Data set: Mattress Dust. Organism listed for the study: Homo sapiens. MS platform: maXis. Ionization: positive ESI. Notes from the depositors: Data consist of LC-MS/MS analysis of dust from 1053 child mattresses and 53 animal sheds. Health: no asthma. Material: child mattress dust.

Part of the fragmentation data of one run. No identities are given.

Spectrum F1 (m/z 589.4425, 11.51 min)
587.3211 23
587.4323 4
589.4402 100

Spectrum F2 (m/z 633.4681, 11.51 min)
631.3464 4
633.4688 100

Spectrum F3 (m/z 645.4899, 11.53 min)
643.4705 1
645.4901 100

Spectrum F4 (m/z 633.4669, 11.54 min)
155.0689 3
631.3432 10
633.4686 100

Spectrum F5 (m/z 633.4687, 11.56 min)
631.3443 9
633.4684 100

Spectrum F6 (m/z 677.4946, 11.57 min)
156.1394 2
675.3694 11
675.5085 3
677.4951 100

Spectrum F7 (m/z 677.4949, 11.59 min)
675.3705 13
675.5104 2
677.4960 100

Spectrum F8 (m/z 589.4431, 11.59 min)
156.0775 2
337.1637 2
463.2931 2
589.4433 100

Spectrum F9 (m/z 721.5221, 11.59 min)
719.3956 17
721.5209 100

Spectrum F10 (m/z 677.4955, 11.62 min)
675.3720 7
675.5008 1
677.4949 100

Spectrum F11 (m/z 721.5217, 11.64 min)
719.3965 10
721.5221 100

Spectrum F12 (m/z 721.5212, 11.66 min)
283.2643 2
719.3967 9
721.5209 100

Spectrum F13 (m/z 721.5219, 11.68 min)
533.3784 3
719.4015 3
719.5073 3
721.5186 100

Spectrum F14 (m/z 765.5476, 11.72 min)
283.2640 5
765.5454 100

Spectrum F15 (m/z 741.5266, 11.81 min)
143.1110 5
171.1375 8
739.5859 7
741.5248 100

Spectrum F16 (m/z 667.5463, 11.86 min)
283.2636 21
284.2673 11
307.2622 5
309.2784 16
311.2941 81
312.2955 18
665.4846 9
667.5475 100

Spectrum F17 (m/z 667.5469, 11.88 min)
283.2623 14
307.2634 5
309.2765 9
311.2947 68
312.2971 19
664.5924 7
667.5473 100

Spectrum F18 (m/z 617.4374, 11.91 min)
281.1717 5
614.4700 8
615.4821 5
617.4362 100

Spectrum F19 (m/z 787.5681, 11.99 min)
307.2608 4
308.2638 5
309.2775 3
787.5692 100

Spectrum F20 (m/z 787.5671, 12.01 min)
307.2682 4
308.2627 3
785.5529 3
787.5684 100

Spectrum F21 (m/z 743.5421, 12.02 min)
309.2775 3
740.5080 4
741.5311 4
743.5409 100

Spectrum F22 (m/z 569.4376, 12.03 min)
264.2675 24
265.2713 10
282.2814 5
283.2779 7
383.3327 5
569.4376 100

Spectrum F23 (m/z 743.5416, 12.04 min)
307.2594 2
311.2894 2
740.5249 1
741.5385 2
743.5414 100

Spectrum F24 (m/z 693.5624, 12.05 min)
307.2624 9
309.2772 6
310.2791 6
311.2914 17
339.3270 6
691.5093 11
693.5618 100

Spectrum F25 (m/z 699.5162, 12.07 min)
309.2788 6
311.2929 21
312.2990 7
696.6442 5
697.5078 9
697.6492 5
699.5139 100

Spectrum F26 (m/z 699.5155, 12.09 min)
309.2730 1
310.2786 1
311.2935 6
696.5087 2
697.5080 3
699.5151 100

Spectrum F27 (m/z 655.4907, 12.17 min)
211.5240 4
467.3698 3
655.4907 100

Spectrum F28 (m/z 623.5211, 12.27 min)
171.1355 9
185.1534 7
623.5204 100

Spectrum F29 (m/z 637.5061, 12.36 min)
227.1985 5
255.2336 6
283.2614 100
284.2652 11
309.2730 6
311.2919 11
635.4797 6
637.5110 38

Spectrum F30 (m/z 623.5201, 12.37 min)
236.2363 4
623.5214 100
